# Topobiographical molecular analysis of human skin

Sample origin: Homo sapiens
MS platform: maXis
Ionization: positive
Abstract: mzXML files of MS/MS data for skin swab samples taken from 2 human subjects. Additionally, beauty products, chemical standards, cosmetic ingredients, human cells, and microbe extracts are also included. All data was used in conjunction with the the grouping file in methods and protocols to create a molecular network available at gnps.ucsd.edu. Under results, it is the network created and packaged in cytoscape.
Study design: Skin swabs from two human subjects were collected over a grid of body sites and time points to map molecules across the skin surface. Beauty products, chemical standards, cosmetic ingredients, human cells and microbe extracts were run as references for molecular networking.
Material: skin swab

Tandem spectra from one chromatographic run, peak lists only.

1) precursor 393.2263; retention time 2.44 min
149.0242:100 239.0924:68 272.1428:47 341.6991:47 177.0946:42 189.1285:42 132.0996:41 162.0653:41 305.6892:41 177.1174:39 192.0875:37 211.1142:37 244.1358:37 295.1518:37 133.0643:36 337.1864:36 141.1026:34 157.0827:34 230.9517:34 347.1859:34 167.0349:32 167.0692:32

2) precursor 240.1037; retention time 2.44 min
109.0990:100 124.1209:74 123.1220:66 219.1183:66 137.1490:63 151.0786:63 149.1324:61 219.9578:61 224.1410:61 163.0779:58 211.0738:58 135.0869:55 225.0438:55 106.0361:53 225.1243:53 108.0912:50 137.1303:50 152.0724:50 204.0989:50 205.1171:50 183.1029:37

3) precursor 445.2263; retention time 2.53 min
265.1432:100 266.1456:24 247.1333:22 243.1314:11 172.0918:8 267.1450:8 215.1402:8 158.0759:6 217.1217:5 429.2349:5 203.1362:4 214.1320:4 147.0776:4 428.2516:4 157.0696:4 221.0822:4 111.0435:3 121.0415:3 145.1081:3 433.8322:3 119.0917:3 147.1167:3

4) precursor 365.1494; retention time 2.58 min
151.0713:100 147.0854:69 115.0818:64 137.0605:64 165.0887:64 207.0779:64 275.2082:64 311.2026:64 287.0886:61 333.1544:61 99.0055:58 219.0624:58 346.1790:58 243.1025:56 273.1507:56 327.0848:56 363.2715:56 173.1027:53 189.0903:53 324.1430:53 337.1457:53 353.6841:53

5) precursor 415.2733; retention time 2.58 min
133.0857:100 177.1111:47 134.0876:14 131.0710:12 371.2257:12 265.1578:11 341.2127:11 195.1249:10 413.2602:10 193.0835:9 214.0448:9 151.0909:9 159.0724:9 337.0586:9 163.1403:8 254.1777:8 139.0484:8 179.1047:8 229.0792:8 327.1988:8 395.2419:8 178.1167:8

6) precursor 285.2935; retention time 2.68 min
103.0752:100 153.1292:78 283.1501:59 117.0890:51 215.2023:50 145.1233:49 123.1179:43 181.1610:42 167.1401:40 173.1505:40 111.0791:39 209.1959:39 191.1767:38 177.1653:37 249.1407:37 131.1029:36 149.1309:35 265.2512:35 139.1102:34 187.1714:33 116.0714:32 276.1389:31

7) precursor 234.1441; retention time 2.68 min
217.1071:100 173.0830:34 111.0431:13 199.0925:9 218.1121:8 155.0697:7 105.0332:7 189.0354:7 203.0747:7 130.0555:6 150.1002:6 156.0775:6 201.1217:6 174.0881:5 119.0787:5 175.0708:5 200.0995:5 204.1130:5 217.1425:5 125.0950:4 219.1046:4

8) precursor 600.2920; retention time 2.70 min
249.1128:100 267.1225:65 250.1155:16 216.0807:14 265.1067:13 268.1241:11 161.0957:11 204.0797:10 251.1246:10 231.1042:9 355.1549:9 173.0638:8 447.0797:8 129.0982:8 167.0795:8 272.0902:8 131.0869:7 143.0601:7 205.0743:7 219.0971:7 221.0797:7 477.0384:7

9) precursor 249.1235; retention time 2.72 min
141.0700:100 159.0796:85 115.0536:77 116.0607:77 171.0797:74 187.0740:72 231.1047:72 128.0604:58 247.0958:58 129.0748:55 199.0772:52 161.0595:48 204.0788:45 152.1557:43 191.0720:43 189.0890:42 239.1292:39 104.0656:38 133.1000:36 195.1113:36 198.0798:36 205.0515:36

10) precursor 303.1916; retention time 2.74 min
285.2766:100 188.1100:63 301.0317:59 111.0463:54 115.0349:54 142.0844:54 143.0743:52 136.0869:50 239.1261:48 209.1170:46 267.1643:46 287.1390:46 101.9489:44 238.1157:44 151.1446:41 270.0836:41

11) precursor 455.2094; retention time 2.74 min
239.0892:100 453.3435:47 240.0922:8 267.1543:8 429.1532:7 233.0441:6 448.7039:6 453.1326:6 241.0885:6 325.1352:6 435.3307:6 97.9913:5 171.0527:5 211.0679:5 214.1059:5 437.3302:5 133.0840:5 206.1176:5 209.1745:5 227.1693:5 330.1554:5 339.6514:5

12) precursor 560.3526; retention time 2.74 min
543.2971:100 544.3018:34 545.3083:17 305.1622:13 547.3441:13 510.0004:11 325.1245:10 203.9597:8 448.1482:8 557.7922:8 185.1089:8 219.0917:8 155.0704:8 171.0007:8 177.1072:8 349.1950:8 535.2466:8 558.2243:8 181.0630:7 183.0592:7 199.0996:7 401.1730:7

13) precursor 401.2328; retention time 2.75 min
185.1152:100 239.0894:70 186.1208:19 113.0709:13 240.0944:11 133.0839:11 399.2074:9 185.0791:8 165.0529:8 282.1545:8 126.0286:7 187.0861:7 254.7960:7 102.0533:7 114.0518:7 251.1280:7 270.1751:7 385.2460:7 398.2117:7 128.0544:7 231.1752:7 147.1022:6

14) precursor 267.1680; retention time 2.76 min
265.1422:100 145.0645:60 128.0611:58 249.1439:58 265.1060:55 220.0668:49 194.0848:45 227.0554:43 142.0749:42 161.0620:42 109.0628:40 153.0497:40 167.0794:40 169.0822:40 238.1065:40 250.1183:40 111.0819:38 123.1151:38 224.1498:38 250.2623:38 106.0647:36 143.0815:36

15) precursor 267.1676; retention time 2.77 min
265.1423:100 157.0496:68 115.0556:63 249.1114:52 99.0470:48 165.0574:48 171.0663:48 167.0835:43 177.1094:43 185.1874:40 117.0911:38 174.0954:38 189.1295:38 111.0065:37 151.1421:37 237.0676:37 125.0952:35 174.0666:35 173.0935:33 187.1214:33 209.0744:33 95.0818:32

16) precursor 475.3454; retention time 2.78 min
191.0994:100 334.1811:96 240.1910:89 239.0844:85 337.0731:85 261.1045:78 309.1296:78 386.8871:78 443.2122:78 121.0655:74 125.0974:74 181.0496:74 457.3168:74 151.0395:70 249.0719:70 249.1345:70 396.2187:70 413.0830:70 461.0044:70 277.1430:48

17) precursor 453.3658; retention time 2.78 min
209.1610:100 114.0900:88 239.0915:78 435.3332:51 436.3375:45 224.0681:37 227.1093:37 253.1738:37 223.1181:34 226.1920:33 377.7286:33 124.0545:32 167.0650:32 112.1110:30 305.1644:30 115.0946:28 180.9908:28 253.0694:28 267.0600:28 317.1368:28 417.2353:28 182.1561:26

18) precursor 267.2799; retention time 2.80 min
265.1394:100 173.0634:43 99.0471:33 107.0910:31 195.1193:30 246.1498:30 128.0634:29 236.1074:29 203.0890:28 205.0828:28 221.0679:28 125.1330:25 185.0630:25 190.1305:25 102.0513:24 215.1019:24 109.1002:23 145.0594:23 162.1387:23 190.0565:23 195.0555:23 207.0979:23

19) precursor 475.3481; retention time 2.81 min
277.1506:100 140.0865:85 473.2549:85 127.0417:64 473.4756:64 185.1116:62 243.1054:62 130.1076:59 175.0963:59 195.0859:59 215.0669:59 413.2769:59 163.0716:56 220.0875:56 233.0866:56 274.1437:56 304.2586:56 430.9961:56 443.1326:56 135.0776:54 213.1207:54 472.2874:54

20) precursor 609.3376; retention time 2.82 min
267.1579:100 591.3605:40 365.1326:39 303.0884:34 606.3509:27 278.1017:24 265.1393:22 607.3753:22 268.1570:22 421.1839:22 325.7019:21 592.3630:21 493.1478:19 133.0886:18 110.0691:17 444.1127:17 582.0590:17 173.1271:17 607.2376:17 151.1152:16 339.1899:16 457.1621:16

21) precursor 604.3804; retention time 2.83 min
587.3284:100 349.1797:26 588.3294:22 133.0880:18 591.3554:16 111.0442:14 305.1533:14 177.1113:14 297.1807:11 575.2105:11 151.0957:10 155.0685:10 221.1418:10 227.1693:10 307.1544:10 393.1537:10 361.1336:10 440.1288:10 514.7573:10 223.0024:9 407.2141:9 514.6896:9

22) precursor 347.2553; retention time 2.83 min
185.1150:100 186.1212:30 154.0919:6 185.0873:5 221.0560:5 227.1723:5 296.1362:5 108.0209:5 143.0720:5 177.1120:5 299.1203:5 307.2693:5 204.0790:5 207.0550:5 311.1570:5 318.2105:5 329.1989:5 345.1290:5 138.0772:4 191.1380:4 204.1131:4 241.0423:4

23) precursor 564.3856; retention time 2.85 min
547.3314:100 548.3390:39 503.3072:23 133.0879:16 405.0332:14 309.1880:13 549.3416:11 401.0856:10 265.1682:10 309.1613:10 522.5045:10 163.0743:9 209.0884:9 525.7817:9 268.1790:9 323.1402:9 504.2991:9 546.2363:9 217.0842:9 178.1122:8 189.0475:8 190.9567:8

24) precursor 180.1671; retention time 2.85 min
163.1339:100 107.0708:93 153.0567:57 171.0664:32 101.0967:30 161.0621:28 159.9707:22 153.0892:20 162.0249:20 125.0587:19 109.0700:17 145.1173:17 147.0433:17 123.0067:16 105.0714:16 161.0924:16 165.0887:16 97.0587:15 97.9717:15 163.0337:12

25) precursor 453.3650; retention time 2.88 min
436.3297:100 182.1540:80 435.3299:80 451.2475:80 267.1574:69 451.1641:59 289.1031:52 111.0442:48 205.0145:48 370.1280:48 91.0380:46 203.0748:44 239.1076:44 446.2813:44 174.1242:43 211.0939:43 265.1352:43 448.7333:43 183.1557:41 265.0979:41 277.2038:41 166.1581:39

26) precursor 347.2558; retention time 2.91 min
185.1148:100 186.1171:15 163.0768:10 133.0667:10 137.0572:9 122.0344:9 177.0925:7 340.7588:7 201.1922:6 193.0862:6 138.0701:6 181.0660:6 200.1024:6 282.0911:6 115.0477:5 189.0984:5 209.1198:5 136.0498:5 221.1092:5 276.0464:5 295.1326:5 99.0411:5

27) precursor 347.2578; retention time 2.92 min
185.1151:100 163.0746:12 137.0607:11 186.1186:8 177.0899:6 131.0482:4 187.1214:4 164.0811:4 175.0963:4 199.0603:4 231.1420:4 119.0874:3 243.0652:3 122.0331:3 281.0302:3 141.0884:3 197.0458:3 211.0919:3 287.1525:3 301.0592:3

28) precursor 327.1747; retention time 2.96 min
285.2785:100 303.2924:26 137.0601:22 163.0739:22 267.2683:21 286.2828:19 163.1320:16 103.0762:15 249.2544:13 123.1181:13 325.1989:12 122.0351:10 97.1012:10 145.1196:10 263.1027:10 107.0725:9 139.1140:8 295.1328:8 304.3008:8 111.1168:7 164.1341:7 114.0943:7

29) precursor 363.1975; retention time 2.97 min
137.0594:100 163.0755:67 133.0646:62 361.2283:51 295.1294:48 164.0771:45 151.0737:38 115.0477:26 231.1480:26 263.1016:26 327.1559:26 237.1105:25 123.0401:24 147.0444:24 155.0683:24 177.0988:24 197.1351:24 151.0444:23 167.0715:23 185.0467:23 203.1003:23 209.0422:23

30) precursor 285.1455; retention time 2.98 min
283.1182:100 247.2384:67 283.1517:48 97.0619:47 261.0421:42 147.0299:37 179.1100:37 208.0115:37 95.0847:36 137.0581:36 129.0937:34 163.1489:34 249.1125:34 203.1428:33 266.1381:33 99.0807:32 172.0996:32 163.0793:30 178.1826:30 199.0940:30 229.2145:30 109.1001:29

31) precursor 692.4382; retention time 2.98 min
675.3812:100 676.3857:39 133.0827:17 111.0463:14 221.1386:14 305.1595:13 514.9557:13 217.1215:11 606.4946:11 677.3906:11 207.0521:10 267.0665:10 327.1207:10 407.1540:10 587.3230:10 107.0478:10 132.1109:10 147.1336:10 196.0507:10 419.1176:10 550.2813:10 631.3523:10

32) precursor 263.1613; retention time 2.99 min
227.1278:100 245.1386:89 189.1119:57 171.1017:46 125.0951:30 209.1530:30 228.1326:20 205.0916:19 227.1652:17 210.1589:14 190.0630:14 145.0633:13 190.1122:13 143.1061:13 153.0914:10 261.1221:9 107.0854:9 246.1403:9 139.0437:8 186.0786:8 191.1214:8 169.1236:7

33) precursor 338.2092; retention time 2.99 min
241.1317:100 133.0861:63 166.0890:49 254.1459:48 219.1223:37 274.1833:37 151.0981:36 329.1920:36 178.1215:34 315.0936:34 173.0843:33 197.0988:33 210.1216:33 216.0565:33 245.0623:32 285.1682:32 336.2086:32 298.1101:30 318.6965:30 187.0752:29 192.0736:29 302.1365:29

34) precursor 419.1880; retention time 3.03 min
205.0846:100 217.0846:39 167.0683:35 145.0634:33 330.1040:31 247.0948:29 265.1037:29 190.0614:25 206.0873:24 235.0956:21 401.1609:21 156.0560:18 331.1178:16 351.1230:16 173.0589:15 141.0884:15 383.1501:13 324.1268:13 109.0669:12 155.0611:12 236.0852:12 219.0831:11

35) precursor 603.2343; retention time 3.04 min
415.1715:100 197.0791:81 265.1019:71 268.1039:49 365.1364:47 209.0479:46 123.0467:44 271.0974:42 113.0666:41 145.0717:39 198.1469:39 212.1350:39 248.1281:39 481.2029:39 600.6769:39 242.1485:37 272.1984:37 279.0140:37 287.1726:37 107.0724:36 138.0654:36 147.0395:36

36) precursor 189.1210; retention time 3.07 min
125.0962:100 171.1014:56 97.1021:49 107.0868:22 143.1074:19 172.1069:18 153.0915:17 135.0810:13 167.9792:8 144.9233:6 159.0850:6 109.0981:6 126.1004:5 111.0798:5 123.0777:5 127.1023:5 164.0761:5 92.0710:5 133.1069:5 147.0500:5 148.0539:5 149.9785:5

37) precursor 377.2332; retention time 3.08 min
189.1117:100 171.1015:97 248.1394:29 190.1164:21 125.0970:18 172.1045:12 177.1137:7 375.1991:4 111.0747:4 183.1031:4 147.0420:3 214.0680:3 217.1215:3 252.1277:3 153.0920:3 194.1180:3 213.0975:3 238.1740:3 247.1020:3 105.0353:3 173.1048:3 208.1377:3

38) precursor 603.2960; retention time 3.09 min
415.1638:100 227.0588:63 245.0703:63 263.0810:28 209.0473:25 246.0708:16 416.1696:15 433.1718:9 417.1643:8 365.1387:8 228.0652:7 413.2691:7 434.1780:7 600.3507:6 191.0293:6 364.9748:6 210.0562:5 245.1246:5 570.3522:5 133.0862:5 129.1004:5 141.0979:5

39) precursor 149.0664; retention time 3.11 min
105.0333:100 93.0561:17 133.0518:17 131.9989:15

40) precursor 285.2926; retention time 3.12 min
184.1700:100 121.0993:55 117.0899:44 149.1324:42 103.0728:40 139.1118:38 283.1523:35 109.1023:33 131.1052:33 201.1858:33 229.2132:33 217.0689:32 249.1503:31 125.1331:26 163.1098:25 173.1472:25 265.2505:25 283.1943:25 97.0666:24 210.1909:24 261.2310:24 283.0852:24

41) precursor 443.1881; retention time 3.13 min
233.0787:100 234.0807:11 117.0933:11 427.2321:8 161.0243:6 309.7278:6 129.0644:6 209.1430:6 358.0987:6 388.2729:6 115.0371:6 231.0635:6 240.1172:6 248.1283:6 307.0674:6 139.1094:5 268.1692:5 287.1586:5 403.2026:5 437.2348:5 207.1494:5 361.2849:5

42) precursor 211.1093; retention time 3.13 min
149.0594:100 105.0336:53 150.0633:12 184.1014:6 107.0334:6 179.0835:6 111.0798:5 123.0821:5 149.0960:5 113.1005:5 131.9991:5 191.0995:5 105.0700:5 109.0670:5 148.9358:5 163.0311:5 131.0483:4 152.0626:4 165.0913:4 166.1095:4

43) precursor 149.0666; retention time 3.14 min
105.0335:100 106.0353:15 121.0350:15 117.0223:13 125.9707:12 103.0540:11 130.9641:11

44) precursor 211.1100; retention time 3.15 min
149.0595:100 105.0339:68 150.0628:20 106.0395:10 149.0984:9 144.0010:7 104.9213:6 121.0634:6 195.1028:6 122.1025:6 167.0564:6 209.1532:6 167.1027:5 135.0823:5 137.1537:5 145.1030:5 191.0737:4 169.0847:3

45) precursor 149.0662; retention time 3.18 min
105.0348:100 115.9708:27 106.0422:23 110.0096:22 125.0975:22

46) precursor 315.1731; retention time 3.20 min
133.0648:100 107.0493:89 149.0598:50 191.1067:22 105.0690:16 150.0633:14 108.0529:13 134.0660:12 105.0326:11 313.1570:10 297.1470:9 121.0664:8 177.0929:8 211.0766:5 251.1533:5 109.1022:5 281.1469:5 110.9771:5 132.0600:5 139.0601:5 281.1732:5 209.1659:5

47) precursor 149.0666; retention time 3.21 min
105.0332:100 107.0499:12 112.9547:11 119.0852:11 118.0655:10 132.0025:10 131.0869:9 147.0444:9 106.0381:9

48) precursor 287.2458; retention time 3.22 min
184.1691:100 185.1736:18 285.2753:17 253.1022:7 177.1623:7 117.0925:7 267.0438:6 194.0959:6 216.2056:6 103.0722:5 275.2609:5 121.1005:5 159.1350:5 270.1806:5 116.0757:5 149.1273:5 163.1428:5 209.1952:5 239.0339:5 109.1044:5 132.9968:5 147.1143:5

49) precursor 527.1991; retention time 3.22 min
181.0489:100 199.0587:24 182.0526:22 185.0817:19 343.1035:15 153.0533:12 325.0923:8 120.0810:7 125.0589:7 207.1007:7 133.0876:6 525.3712:6 473.2637:5 139.0378:5 227.0884:5 339.2192:5 119.0505:5 516.8298:5 519.2463:5 109.0296:5 217.0513:5 247.0896:5

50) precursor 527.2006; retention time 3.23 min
181.0495:100 185.0799:30 343.1021:25 199.0601:23 153.0550:16 325.0897:16 133.0868:14 182.0525:12 186.0898:8 125.0591:7 344.1037:6 140.0466:6 154.0648:5 155.0670:5 171.0684:5 223.0695:5 254.1428:5 326.0906:5 219.0947:4 151.0786:4 371.2191:4 525.3215:4

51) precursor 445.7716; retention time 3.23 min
233.0786:100 234.0842:15 437.2393:14 434.7610:8 435.2579:8 433.1204:8 437.7346:6 428.7360:6 277.0990:5 177.1147:5 382.2204:5 443.9284:5 182.0730:5 263.1447:5 346.0791:5 253.1106:5 365.1990:5 426.7564:5 437.8669:5 309.1717:4 357.1624:4 241.1374:4

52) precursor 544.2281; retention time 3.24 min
181.0506:100 337.1037:39 343.1004:33 199.0591:26 185.0807:19 177.1131:15 498.4931:15 171.0605:14 233.0771:14 133.0858:12 153.0552:12 283.0822:11 325.0904:11 182.0542:11 195.1235:10 283.1824:9 154.0587:8 338.1117:6 490.0225:6 110.0659:6 129.0765:6 170.0635:6

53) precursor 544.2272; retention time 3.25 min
181.0500:100 343.1010:41 185.0824:17 182.0506:17 199.0639:15 337.1027:14 233.0795:13 153.0549:12 239.1465:11 344.1014:11 393.2049:7 507.4995:7 186.0837:7 241.0639:6 498.4865:6 154.0601:6 326.0894:5 110.0398:5 345.1094:5 133.0890:5 337.1717:5 333.1696:4

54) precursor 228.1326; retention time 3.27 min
149.0600:100 105.0338:37 150.0624:14 211.0978:8 145.9296:3

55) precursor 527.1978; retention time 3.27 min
181.0499:100 343.1007:20 185.0806:19 153.0555:17 199.0615:14 182.0546:13 325.0925:12 525.3148:11 283.0871:9 156.0677:8 187.0916:8 217.1450:8 125.0583:8 183.0535:8 133.0840:8 181.1219:8 476.2658:8 110.0339:7 117.0868:7 221.1328:7 517.3633:7 142.0819:7

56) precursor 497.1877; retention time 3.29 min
151.0396:100 313.0905:48 185.0804:36 169.0494:31 295.0806:24 133.0853:14 153.0556:13 314.0981:13 279.1365:12 494.2636:12 154.0614:11 495.2576:11 125.0586:10 170.0538:9 139.0374:8 297.1530:8 233.0788:8 293.1000:7 144.0797:6 184.0749:6 291.1757:6 419.2113:6

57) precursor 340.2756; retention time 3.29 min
163.0751:100 100.1134:60 182.1494:59 210.1491:51 105.0353:41 209.1630:38 228.1562:38 338.1108:37 125.0974:31 199.1845:29 165.1244:25 331.7593:24 140.0560:23 147.0878:23 251.1123:22 276.7290:22 298.1994:22 129.0711:21 192.1398:21 211.0679:21 277.2336:21 299.0480:21

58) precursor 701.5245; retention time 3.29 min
133.0848:100 650.6968:75 661.6820:67 185.1143:64 194.0654:64 217.1010:64 137.0558:61 349.2114:61 532.1739:61 676.3945:61 181.0573:58 286.0620:58 322.1843:58 342.0630:58 389.1782:58 548.1520:58 161.0570:56 177.1173:56 205.0494:56 265.0785:56 295.0902:56 297.0264:56

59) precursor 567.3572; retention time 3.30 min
133.0853:100 545.8224:83 564.2814:69 565.3880:69 177.1103:67 250.1523:58 305.1561:54 349.1817:52 365.1723:52 398.2911:52 95.0454:50 493.7969:50 533.1099:50 267.1152:48 503.7874:48 556.3091:48 235.1644:46 313.1492:46 477.1383:46 497.2268:46 564.8861:46 565.8344:46

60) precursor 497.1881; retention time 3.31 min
151.0399:100 313.0919:41 169.0504:25 185.0811:23 295.0815:18 133.0854:15 119.0852:12 186.0848:10 221.1398:10 314.0941:9 152.0413:8 125.0577:8 253.0721:8 184.0743:8 495.2676:8 211.0689:7 267.1266:7 403.8653:7 127.0413:6 155.0979:6 296.0807:6 453.6870:6

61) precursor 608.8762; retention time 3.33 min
606.3698:100 600.3333:87 606.8689:68 597.8546:56 313.1642:50 133.0867:42 601.3420:34 607.3692:32 365.1351:29 590.8647:29 273.1668:27 261.1299:25 131.0846:25 314.1657:25 599.3547:25 393.2165:24 598.8688:24 600.8364:22 598.3591:22 349.1964:20 601.8433:19 283.1739:18

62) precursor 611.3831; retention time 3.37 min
609.3375:100 313.1602:99 323.1459:69 608.8454:62 383.1498:46 133.0856:44 134.0881:43 321.1660:42 200.0967:39 608.3810:39 564.2955:37 173.1313:33 239.1445:33 337.0949:33 426.2420:33 523.3203:33 589.3628:33 129.1027:32 151.0981:32 202.1211:32 207.0491:32 375.1140:32

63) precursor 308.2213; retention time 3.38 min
201.1116:100 273.1692:50 129.0557:23 202.1169:17 111.0446:14 274.1723:14 291.1781:13 183.0978:8 275.1719:7 130.0605:6 274.1240:6 292.1874:6 165.0911:5 223.1062:5 265.1141:5 238.0911:4 167.0768:4 203.1268:4 234.1136:4 131.0618:4 137.0976:4 184.1067:4
